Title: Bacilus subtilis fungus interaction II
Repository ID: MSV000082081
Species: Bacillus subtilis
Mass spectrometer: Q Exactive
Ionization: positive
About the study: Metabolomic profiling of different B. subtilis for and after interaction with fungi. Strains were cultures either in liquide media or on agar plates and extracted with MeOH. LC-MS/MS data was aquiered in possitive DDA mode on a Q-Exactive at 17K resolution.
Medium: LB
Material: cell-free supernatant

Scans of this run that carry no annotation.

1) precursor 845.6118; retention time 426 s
189.091:98
207.102:169
233.080:88
235.097:143
279.086:150
297.096:123
561.339:82
673.463:112
785.595:124
845.613:1000

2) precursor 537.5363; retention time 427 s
281.295:300
282.279:1000
299.305:195
537.535:36

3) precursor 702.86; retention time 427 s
90.977:383
158.964:498
226.952:1000
294.939:60
362.926:195
430.915:35

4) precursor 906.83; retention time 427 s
90.977:238
158.964:397
226.952:1000
294.938:39
362.927:245
430.915:263
479.151:25
498.899:34
710.711:26
745.794:27

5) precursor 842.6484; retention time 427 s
94.967:24
304.941:29
454.753:28
618.399:108
730.521:108
757.116:32
833.639:31
842.649:1000

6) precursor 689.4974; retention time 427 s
146.819:22
322.916:27
327.207:24
353.124:23
465.245:110
577.370:230
689.497:1000

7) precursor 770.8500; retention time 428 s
90.977:318
158.964:482
226.952:1000
294.940:23
362.927:196
430.913:107

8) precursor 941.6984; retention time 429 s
216.242:38
226.952:54
335.221:177
565.783:44
629.476:197
685.464:77
941.704:1000

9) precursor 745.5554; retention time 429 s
182.816:25
222.977:22
278.066:27
409.179:38
521.311:127
542.704:25
633.432:212
671.227:23
724.313:24
745.560:1000

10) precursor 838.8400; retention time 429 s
90.977:270
158.964:416
226.952:1000
294.938:72
362.927:322
430.914:248

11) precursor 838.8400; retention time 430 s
90.977:265
158.964:488
226.952:1000
294.938:62
362.926:209
430.915:143

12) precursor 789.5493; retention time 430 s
189.092:91
207.102:88
217.086:41
235.097:79
279.086:115
297.097:100
505.279:27
617.404:72
729.534:73
789.549:1000

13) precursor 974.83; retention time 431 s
90.977:194
118.972:27
145.041:25
158.964:443
226.952:1000
362.927:280
430.912:182
483.817:35
638.878:27
793.363:38

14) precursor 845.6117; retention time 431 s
189.092:59
207.102:94
217.087:59
233.081:97
235.097:74
251.092:56
279.087:148
297.096:114
673.461:70
845.613:1000

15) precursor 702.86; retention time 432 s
90.977:457
158.964:634
226.952:1000
294.937:23
362.926:166
430.913:26

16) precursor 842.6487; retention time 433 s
247.873:37
275.780:33
287.053:33
340.102:35
384.906:32
506.272:71
584.614:36
618.398:127
730.524:162
842.649:1000

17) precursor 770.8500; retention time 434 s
90.977:413
158.964:682
226.952:1000
294.938:25
362.926:201
430.914:84

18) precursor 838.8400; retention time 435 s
90.977:256
158.964:465
226.952:1000
294.938:61
362.927:264
430.913:178

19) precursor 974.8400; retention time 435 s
90.977:253
158.964:356
226.930:43
226.952:1000
357.282:24
362.928:227
430.915:245
570.999:23
654.917:24
730.074:27

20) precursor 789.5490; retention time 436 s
189.091:86
207.102:108
233.082:105
235.097:83
279.087:188
297.096:157
505.280:63
617.408:95
729.528:121
789.550:1000

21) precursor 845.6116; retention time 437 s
189.091:96
207.102:142
233.081:120
235.097:73
279.086:184
297.096:177
561.341:62
673.465:99
785.587:98
845.613:1000

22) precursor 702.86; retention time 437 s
90.977:354
158.964:490
226.952:1000
294.938:49
362.926:198

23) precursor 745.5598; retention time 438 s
238.816:15
255.001:17
287.298:17
356.307:18
409.183:32
521.310:109
633.433:193
745.559:1000

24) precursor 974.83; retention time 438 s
90.977:288
158.964:549
206.049:32
226.952:1000
256.756:32
294.940:37
362.926:250
430.915:256

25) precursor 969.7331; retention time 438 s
115.113:62
289.330:67
306.006:60
335.218:227
490.221:58
670.612:78
671.487:303
920.450:60
969.737:1000

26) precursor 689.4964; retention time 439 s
335.808:29
465.246:176
577.374:266
689.497:1000

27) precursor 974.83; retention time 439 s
90.977:258
158.964:421
226.952:1000
267.135:28
294.938:50
332.211:25
362.928:207
430.915:187
544.476:28
888.086:28

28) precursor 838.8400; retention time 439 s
90.977:219
158.964:396
226.952:1000
294.938:25
362.927:225
430.915:173

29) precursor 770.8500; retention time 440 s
90.977:372
158.964:522
226.952:1000
294.939:24
362.926:229
430.914:99

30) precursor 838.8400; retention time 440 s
90.977:271
158.964:481
226.952:1000
294.939:21
362.927:207
430.915:165
